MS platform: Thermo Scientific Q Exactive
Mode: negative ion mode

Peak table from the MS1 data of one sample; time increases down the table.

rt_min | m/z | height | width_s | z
6.79 | 345.126 | 5.2e4 | 23 | -
6.79 | 309.171 | 4.6e4 | 29 | -
6.79 | 217.031 | 4.5e4 | 46 | -
6.81 | 136.863 | 6.7e4 | 46 | -
6.81 | 161.047 | 4.5e4 | 34 | -
6.81 | 153.059 | 4.0e4 | 47 | -
6.83 | 92.034 | 3.6e5 | 50 | -
6.83 | 121.033 | 2.2e5 | 49 | -
6.83 | 183.041 | 5.6e4 | 37 | -
6.86 | 89.043 | 1.4e5 | 47 | -
6.86 | 120.045 | 5.4e4 | 47 | -
6.86 | 325.008 | 5.2e4 | 52 | -
6.86 | 228.026 | 4.7e4 | 30 | -
6.86 | 103.022 | 4.2e4 | 47 | -
6.86 | 147.012 | 4.2e4 | 20 | -
6.88 | 74.024 | 2.9e5 | 47 | -
6.88 | 219.142 | 1.1e5 | 24 | -
6.88 | 328.169 | 7.5e4 | 46 | -
6.90 | 287.612 | 9.7e4 | 9 | -
6.90 | 189.036 | 6.2e4 | 60 | -
6.90 | 242.078 | 4.7e4 | 59 | -
6.93 | 218.934 | 1.3e5 | 40 | -
6.93 | 223.054 | 5.9e4 | 105 | -
6.93 | 658.666 | 4.8e4 | 44 | -
6.93 | 220.929 | 4.2e4 | 43 | -
6.95 | 187.039 | 1.9e5 | 62 | -
6.95 | 211.036 | 1.2e5 | 31 | -
6.95 | 550.662 | 4.6e4 | 39 | -
6.95 | 158.127 | 4.0e4 | 52 | -
6.98 | 288.620 | 7.7e4 | 7 | -
6.98 | 135.048 | 6.4e4 | 46 | -
6.98 | 676.333 | 5.9e4 | 21 | -
7.00 | 926.344 | 5.7e4 | 14 | -
7.00 | 375.114 | 4.5e4 | 40 | -
7.02 | 221.041 | 1.6e5 | 49 | -
7.02 | 106.041 | 1.1e5 | 11 | -
7.05 | 179.035 | 1.2e5 | 13 | -
7.05 | 223.038 | 5.1e4 | 49 | -
7.05 | 731.001 | 4.4e4 | 6 | -
7.05 | 640.332 | 4.4e4 | 10 | -
7.07 | 149.024 | 2.2e5 | 52 | -
7.07 | 165.056 | 1.1e5 | 9 | -
7.07 | 765.337 | 4.9e4 | 16 | -
7.09 | 309.088 | 4.3e4 | 6 | -
7.09 | 159.025 | 4.0e4 | 50 | -
7.12 | 296.617 | 3.3e5 | 9 | 2
7.12 | 295.609 | 2.4e5 | 9 | -
7.12 | 91.030 | 1.3e5 | 6 | -
7.12 | 219.140 | 1.2e5 | 39 | -
7.12 | 135.020 | 1.2e5 | 6 | -
7.12 | 215.071 | 1.1e5 | 16 | -
7.12 | 225.099 | 4.6e4 | 7 | -
7.14 | 137.083 | 1.7e5 | 16 | -
7.14 | 265.075 | 1.4e5 | 13 | -
7.14 | 241.030 | 1.4e5 | 11 | -
7.14 | 391.070 | 9.2e4 | 17 | -
7.14 | 167.035 | 8.7e4 | 16 | -
7.14 | 188.023 | 8.4e4 | 33 | -
7.14 | 327.181 | 8.3e4 | 9 | -
7.14 | 179.094 | 6.6e4 | 19 | -
7.14 | 217.067 | 4.2e4 | 13 | -
7.14 | 254.082 | 4.2e4 | 9 | -
7.17 | 514.284 | 4.1e5 | 7 | 1
7.17 | 127.897 | 2.6e5 | 27 | -
7.17 | 172.088 | 1.4e5 | 9 | -
7.17 | 197.072 | 9.5e4 | 6 | -
7.17 | 327.077 | 9.0e4 | 7 | -
7.17 | 311.104 | 8.5e4 | 6 | -
7.17 | 251.115 | 7.0e4 | 13 | -
7.17 | 243.046 | 7.0e4 | 10 | -
7.17 | 312.088 | 5.8e4 | 7 | -
7.17 | 108.057 | 5.0e4 | 10 | -
7.17 | 164.035 | 4.4e4 | 43 | -
7.19 | 252.055 | 3.2e5 | 7 | -
7.19 | 136.863 | 1.9e5 | 20 | -
7.19 | 188.035 | 1.8e5 | 9 | -
7.19 | 216.078 | 1.1e5 | 9 | -
7.19 | 254.052 | 1.0e5 | 6 | -
7.19 | 621.001 | 9.8e4 | 36 | -
7.21 | 224.166 | 1.4e5 | 11 | -
7.24 | 147.066 | 1.5e5 | 19 | -
7.26 | 134.866 | 2.9e5 | 20 | -
7.26 | 178.051 | 2.7e5 | 9 | -
7.26 | 519.986 | 1.7e5 | 29 | -
7.26 | 598.493 | 1.4e5 | 34 | -
7.26 | 783.672 | 1.4e5 | 30 | -
7.26 | 140.922 | 1.2e5 | 17 | -
7.26 | 142.918 | 1.2e5 | 17 | -
7.26 | 834.011 | 1.1e5 | 20 | -
7.26 | 545.490 | 1.0e5 | 33 | -
7.26 | 802.670 | 9.0e4 | 29 | -
7.26 | 195.888 | 9.0e4 | 17 | -
7.26 | 87.946 | 8.6e4 | 16 | -
7.26 | 72.923 | 8.5e4 | 16 | -
7.26 | 194.976 | 8.4e4 | 34 | -
7.26 | 875.338 | 7.7e4 | 29 | -
7.26 | 928.340 | 7.0e4 | 31 | -
7.26 | 643.661 | 6.2e4 | 10 | -
7.26 | 626.992 | 5.8e4 | 39 | -
7.26 | 197.884 | 4.1e4 | 16 | -
7.29 | 236.045 | 1.7e5 | 27 | -
7.29 | 621.999 | 1.6e5 | 43 | -
7.29 | 570.993 | 1.3e5 | 31 | -
7.29 | 766.004 | 1.3e5 | 30 | -
7.29 | 876.003 | 8.4e4 | 29 | -
7.29 | 786.002 | 6.9e4 | 40 | -
7.29 | 586.663 | 6.9e4 | 30 | -
7.29 | 679.662 | 6.7e4 | 10 | -
7.29 | 943.346 | 6.7e4 | 36 | -
7.29 | 782.007 | 6.3e4 | 34 | -
7.29 | 349.996 | 5.8e4 | 34 | -
7.29 | 572.990 | 5.5e4 | 23 | -
7.29 | 980.677 | 5.4e4 | 14 | -
7.29 | 235.049 | 4.4e4 | 9 | -
7.29 | 620.001 | 4.3e4 | 9 | -
7.29 | 840.502 | 4.0e4 | 16 | -
7.31 | 70.927 | 1.2e5 | 17 | -
7.31 | 70.965 | 9.8e4 | 7 | -
7.31 | 141.030 | 9.8e4 | 7 | -
7.31 | 143.028 | 9.7e4 | 7 | -
7.31 | 249.978 | 5.9e4 | 30 | -
7.31 | 193.062 | 5.6e4 | 6 | -
7.31 | 728.671 | 5.5e4 | 24 | -
7.33 | 623.996 | 2.4e5 | 29 | -
7.33 | 839.337 | 1.8e5 | 29 | -
7.33 | 596.496 | 1.8e5 | 36 | -
7.33 | 130.087 | 1.4e5 | 11 | -
7.33 | 599.491 | 1.2e5 | 30 | -
7.33 | 695.000 | 1.1e5 | 23 | -
7.33 | 678.331 | 1.0e5 | 27 | -
7.33 | 607.659 | 9.2e4 | 16 | -
7.33 | 657.334 | 8.8e4 | 24 | -
7.33 | 696.997 | 6.8e4 | 29 | -
7.33 | 676.001 | 6.1e4 | 27 | -
7.36 | 622.998 | 1.4e5 | 30 | -
7.36 | 659.997 | 1.1e5 | 30 | -
7.36 | 642.995 | 9.2e4 | 30 | -
7.36 | 800.673 | 8.0e4 | 30 | -
7.36 | 593.500 | 4.7e4 | 29 | -
7.38 | 693.336 | 3.3e5 | 29 | 1
7.38 | 837.340 | 2.8e5 | 30 | -
7.38 | 198.954 | 2.7e5 | 37 | -
7.38 | 517.324 | 2.4e5 | 29 | -
7.38 | 835.342 | 1.5e5 | 29 | -
7.38 | 597.494 | 1.5e5 | 50 | -
7.38 | 413.980 | 1.4e5 | 30 | -
7.38 | 386.480 | 1.2e5 | 29 | -
7.38 | 873.340 | 1.2e5 | 30 | -
7.38 | 841.002 | 7.9e4 | 40 | -
7.38 | 498.657 | 7.8e4 | 30 | -
7.38 | 194.065 | 7.6e4 | 31 | -
7.38 | 231.953 | 7.1e4 | 34 | -
7.38 | 166.984 | 4.3e4 | 21 | -
7.38 | 931.757 | 4.0e4 | 16 | -
7.40 | 514.994 | 1.8e5 | 29 | -
7.40 | 595.497 | 1.7e5 | 30 | -
7.40 | 641.664 | 1.3e5 | 27 | -
7.40 | 659.332 | 1.3e5 | 27 | -
7.40 | 944.011 | 1.2e5 | 32 | -
7.40 | 640.332 | 1.1e5 | 27 | -
7.40 | 514.661 | 1.1e5 | 27 | -
7.40 | 730.668 | 1.0e5 | 14 | -
7.40 | 764.672 | 1.0e5 | 11 | -
7.40 | 606.328 | 8.6e4 | 30 | -
7.40 | 729.336 | 8.6e4 | 27 | -
7.40 | 675.002 | 7.7e4 | 29 | -
7.40 | 606.994 | 7.0e4 | 30 | -
7.40 | 944.677 | 6.8e4 | 27 | -
7.40 | 945.342 | 6.6e4 | 37 | -
7.40 | 335.125 | 6.1e4 | 17 | -
7.40 | 764.006 | 6.0e4 | 26 | -
7.40 | 546.488 | 5.5e4 | 19 | -
7.40 | 273.484 | 5.5e4 | 29 | -
7.40 | 232.925 | 5.4e4 | 34 | -
7.40 | 644.326 | 5.4e4 | 14 | -
7.40 | 257.925 | 4.7e4 | 34 | -
7.40 | 625.328 | 4.1e4 | 16 | -
7.40 | 977.349 | 4.0e4 | 13 | -
7.43 | 696.664 | 3.9e5 | 27 | 1
7.43 | 488.492 | 3.4e5 | 30 | -
7.43 | 434.491 | 2.5e5 | 29 | -
7.43 | 487.494 | 2.3e5 | 29 | -
7.43 | 839.004 | 2.2e5 | 30 | -
7.43 | 697.330 | 2.2e5 | 29 | -
7.43 | 551.994 | 2.2e5 | 27 | -
7.43 | 258.921 | 1.8e5 | 39 | -
7.43 | 783.005 | 1.7e5 | 29 | 1
7.43 | 518.655 | 1.6e5 | 27 | 3
7.43 | 697.996 | 1.5e5 | 31 | -
7.43 | 141.029 | 1.3e5 | 27 | -
7.43 | 70.965 | 1.3e5 | 26 | -
7.43 | 143.027 | 1.3e5 | 27 | -
7.43 | 459.994 | 1.2e5 | 27 | -
7.43 | 544.491 | 1.2e5 | 29 | -
7.43 | 554.656 | 1.2e5 | 19 | -
7.43 | 594.499 | 1.1e5 | 34 | -
7.43 | 87.999 | 1.0e5 | 27 | -
7.43 | 72.963 | 1.0e5 | 26 | -
7.43 | 946.009 | 1.0e5 | 27 | -
7.43 | 571.991 | 9.7e4 | 29 | -
7.43 | 874.673 | 9.6e4 | 32 | -
7.43 | 541.495 | 9.6e4 | 36 | -
7.43 | 196.063 | 9.5e4 | 27 | -
7.43 | 141.973 | 8.4e4 | 34 | -
7.43 | 183.999 | 8.4e4 | 34 | -
7.43 | 675.668 | 7.7e4 | 29 | -
7.43 | 804.001 | 7.7e4 | 24 | -
7.43 | 129.940 | 7.3e4 | 37 | -
7.43 | 180.947 | 7.1e4 | 39 | -
7.43 | 781.009 | 7.0e4 | 40 | -
7.43 | 89.997 | 7.0e4 | 33 | -
7.43 | 732.664 | 6.9e4 | 23 | -
7.43 | 424.991 | 6.4e4 | 31 | -
7.43 | 944.510 | 6.4e4 | 26 | -
7.43 | 693.668 | 6.0e4 | 31 | -
7.43 | 917.509 | 5.7e4 | 27 | -
7.43 | 495.662 | 5.0e4 | 21 | -
7.43 | 348.998 | 4.8e4 | 16 | -
7.43 | 699.326 | 4.7e4 | 16 | -
7.43 | 198.062 | 4.5e4 | 27 | -
7.43 | 145.026 | 4.1e4 | 10 | -
7.45 | 836.009 | 3.5e5 | 29 | -
7.45 | 385.482 | 2.6e5 | 29 | -
7.45 | 552.659 | 2.1e5 | 30 | -
7.45 | 677.000 | 1.5e5 | 16 | -
7.45 | 410.652 | 1.4e5 | 19 | -
7.45 | 640.998 | 1.4e5 | 27 | -
7.45 | 872.675 | 1.3e5 | 29 | -
7.45 | 624.995 | 1.3e5 | 39 | -
7.45 | 766.670 | 1.2e5 | 14 | -
7.45 | 692.005 | 1.2e5 | 26 | -
7.45 | 176.952 | 1.1e5 | 43 | -
7.45 | 360.977 | 1.1e5 | 30 | -
7.45 | 731.334 | 1.1e5 | 26 | -
7.45 | 190.054 | 1.1e5 | 6 | -
7.45 | 842.000 | 1.0e5 | 29 | -
7.45 | 328.983 | 9.2e4 | 27 | -
7.45 | 678.996 | 9.1e4 | 27 | -
7.45 | 787.666 | 5.2e4 | 13 | -
7.48 | 458.995 | 1.4e5 | 30 | -
7.48 | 838.505 | 1.0e5 | 29 | 1
7.48 | 942.014 | 9.8e4 | 21 | -
7.48 | 838.338 | 6.9e4 | 13 | -
7.48 | 656.669 | 5.7e4 | 11 | -
7.48 | 198.970 | 5.6e4 | 29 | -
7.48 | 819.006 | 4.8e4 | 7 | -
7.48 | 521.983 | 4.0e4 | 19 | -
7.50 | 516.658 | 2.4e5 | 27 | -
7.50 | 568.996 | 1.2e5 | 34 | -
7.50 | 164.035 | 1.1e5 | 9 | -
7.50 | 786.999 | 1.0e5 | 32 | -
7.50 | 136.863 | 9.2e4 | 14 | -
7.50 | 499.323 | 8.1e4 | 34 | -
7.50 | 231.992 | 7.9e4 | 7 | -
7.50 | 691.339 | 5.1e4 | 20 | -
7.50 | 942.680 | 5.1e4 | 27 | -
7.52 | 380.489 | 2.2e5 | 30 | -
7.52 | 426.323 | 2.1e5 | 29 | -
7.52 | 543.492 | 1.5e5 | 29 | -
7.52 | 569.995 | 1.4e5 | 31 | -
7.52 | 874.006 | 1.1e5 | 29 | -
7.52 | 87.946 | 1.0e5 | 16 | -
7.52 | 201.967 | 8.1e4 | 30 | -
7.52 | 467.982 | 4.8e4 | 21 | -
7.55 | 425.657 | 1.4e5 | 26 | -
7.55 | 140.923 | 1.4e5 | 16 | -
7.55 | 70.927 | 1.3e5 | 17 | -
7.55 | 142.918 | 1.3e5 | 14 | -
7.55 | 412.982 | 1.2e5 | 29 | -
7.55 | 731.999 | 1.2e5 | 30 | -
7.55 | 408.655 | 1.2e5 | 30 | -
7.55 | 872.009 | 1.1e5 | 29 | -
7.55 | 72.923 | 1.0e5 | 19 | -
7.55 | 195.889 | 9.8e4 | 21 | -
7.55 | 216.981 | 9.5e4 | 7 | -
7.55 | 605.662 | 9.2e4 | 29 | -
7.55 | 278.477 | 8.1e4 | 30 | -
7.55 | 461.658 | 8.1e4 | 27 | -
7.55 | 193.893 | 7.3e4 | 33 | -
7.55 | 89.942 | 7.2e4 | 30 | -
7.55 | 947.005 | 6.2e4 | 24 | -
7.55 | 534.990 | 5.2e4 | 13 | -
7.55 | 643.662 | 4.8e4 | 11 | -
7.55 | 144.914 | 4.3e4 | 11 | -
7.55 | 382.984 | 4.1e4 | 16 | -
7.57 | 274.483 | 1.9e5 | 29 | -
7.57 | 277.478 | 1.8e5 | 29 | -
7.57 | 409.321 | 1.4e5 | 21 | -
7.57 | 391.653 | 8.1e4 | 11 | -
7.57 | 519.321 | 7.5e4 | 30 | -
7.57 | 589.326 | 6.5e4 | 31 | -
7.57 | 165.078 | 6.1e4 | 13 | -
7.57 | 87.999 | 5.6e4 | 13 | -
7.57 | 890.009 | 4.7e4 | 21 | -
7.59 | 500.322 | 4.1e5 | 27 | -
7.59 | 252.973 | 3.5e5 | 30 | -
7.59 | 496.993 | 3.1e5 | 27 | 1
7.59 | 275.481 | 3.0e5 | 29 | -
7.59 | 445.322 | 2.9e5 | 27 | -
7.59 | 276.480 | 2.7e5 | 29 | -
7.59 | 840.003 | 2.3e5 | 34 | -
7.59 | 428.985 | 2.0e5 | 29 | -
7.59 | 515.327 | 1.8e5 | 26 | -
7.59 | 443.990 | 1.8e5 | 29 | -
7.59 | 359.979 | 1.6e5 | 33 | -
7.59 | 406.991 | 1.5e5 | 29 | -
7.59 | 178.949 | 1.5e5 | 44 | -
7.59 | 405.992 | 1.3e5 | 32 | -
7.59 | 481.988 | 1.3e5 | 24 | -
7.59 | 836.509 | 1.2e5 | 24 | -
7.59 | 462.324 | 1.2e5 | 21 | -
7.59 | 765.338 | 1.2e5 | 29 | -
7.59 | 549.996 | 9.4e4 | 30 | -
7.59 | 433.492 | 9.1e4 | 30 | -
7.59 | 926.343 | 8.6e4 | 29 | -
7.59 | 800.008 | 8.5e4 | 26 | -
7.59 | 925.678 | 8.3e4 | 27 | -
7.59 | 502.319 | 8.0e4 | 27 | -
7.59 | 943.013 | 7.5e4 | 33 | 2
7.59 | 841.333 | 6.7e4 | 29 | -
7.59 | 182.002 | 6.4e4 | 59 | -
7.59 | 233.950 | 5.9e4 | 32 | -
7.59 | 622.665 | 5.8e4 | 19 | -
7.59 | 465.652 | 5.4e4 | 10 | -
7.59 | 679.662 | 5.3e4 | 9 | -
7.59 | 929.006 | 5.1e4 | 13 | -
7.59 | 639.001 | 5.0e4 | 10 | -
7.59 | 430.982 | 4.4e4 | 10 | -
7.62 | 384.483 | 4.5e5 | 29 | -
7.62 | 435.489 | 4.4e5 | 27 | -
7.62 | 517.989 | 4.3e5 | 30 | -
7.62 | 332.478 | 4.0e5 | 30 | -
7.62 | 302.981 | 3.9e5 | 29 | -
7.62 | 110.917 | 3.8e5 | 30 | -
7.62 | 146.967 | 3.8e5 | 32 | -
7.62 | 437.486 | 3.6e5 | 30 | -
7.62 | 427.654 | 3.4e5 | 27 | -
7.62 | 426.988 | 3.3e5 | 27 | -
7.62 | 500.987 | 3.0e5 | 29 | -
7.62 | 444.656 | 2.9e5 | 27 | -
7.62 | 352.989 | 2.9e5 | 29 | -
7.62 | 428.320 | 2.6e5 | 29 | -
7.62 | 838.671 | 2.5e5 | 29 | -
7.62 | 326.487 | 2.4e5 | 29 | -
7.62 | 445.987 | 2.4e5 | 27 | -
7.62 | 446.653 | 2.4e5 | 27 | -
7.62 | 492.486 | 2.4e5 | 30 | 1
7.62 | 836.674 | 2.3e5 | 31 | 3
7.62 | 480.657 | 2.1e5 | 23 | -
7.62 | 692.670 | 2.0e5 | 31 | -
7.62 | 300.984 | 2.0e5 | 29 | -
7.62 | 551.328 | 1.9e5 | 27 | -
7.62 | 513.995 | 1.9e5 | 30 | -
7.62 | 785.003 | 1.9e5 | 29 | -
7.62 | 784.337 | 1.8e5 | 26 | -
7.62 | 481.323 | 1.7e5 | 27 | -
7.62 | 501.653 | 1.7e5 | 29 | -
7.62 | 222.077 | 1.7e5 | 7 | -
7.62 | 553.991 | 1.7e5 | 11 | -
7.62 | 429.651 | 1.6e5 | 9 | -
7.62 | 304.978 | 1.5e5 | 29 | -
7.62 | 447.319 | 1.5e5 | 27 | -
7.62 | 439.483 | 1.5e5 | 27 | -
7.62 | 333.477 | 1.4e5 | 30 | -
7.62 | 801.339 | 1.3e5 | 20 | -
7.62 | 730.003 | 1.3e5 | 9 | 1
7.62 | 196.973 | 1.2e5 | 30 | -
7.62 | 802.004 | 1.2e5 | 30 | -
7.62 | 837.506 | 1.2e5 | 27 | -
7.62 | 768.000 | 1.1e5 | 7 | -
7.62 | 482.654 | 1.1e5 | 19 | -
7.62 | 625.993 | 1.1e5 | 30 | -
7.62 | 676.334 | 1.1e5 | 24 | -
7.62 | 871.343 | 1.1e5 | 9 | -
7.62 | 392.318 | 1.1e5 | 6 | -
7.62 | 443.324 | 1.1e5 | 27 | -
7.62 | 767.335 | 1.1e5 | 29 | -
7.62 | 642.329 | 1.0e5 | 29 | -
7.62 | 658.000 | 1.0e5 | 27 | -
7.62 | 945.009 | 1.0e5 | 27 | -
7.62 | 677.665 | 1.0e5 | 27 | -
7.62 | 840.668 | 9.9e4 | 26 | -
7.62 | 356.483 | 9.8e4 | 31 | -
7.62 | 330.980 | 9.8e4 | 27 | -
7.62 | 587.995 | 9.6e4 | 24 | -
7.62 | 927.008 | 9.5e4 | 27 | -
7.62 | 698.661 | 9.4e4 | 29 | -
7.62 | 411.318 | 9.4e4 | 26 | -
7.62 | 604.997 | 9.0e4 | 20 | -
7.62 | 661.329 | 8.6e4 | 26 | -
7.62 | 143.970 | 8.6e4 | 29 | -
7.62 | 587.329 | 8.6e4 | 23 | -
7.62 | 781.674 | 8.5e4 | 26 | -
7.62 | 604.331 | 8.1e4 | 30 | -
7.62 | 588.660 | 7.8e4 | 29 | -
7.62 | 639.667 | 7.6e4 | 21 | -
7.62 | 803.336 | 7.2e4 | 24 | -
7.62 | 835.510 | 7.1e4 | 31 | -
7.62 | 478.660 | 7.1e4 | 17 | -
7.62 | 350.995 | 7.0e4 | 16 | -
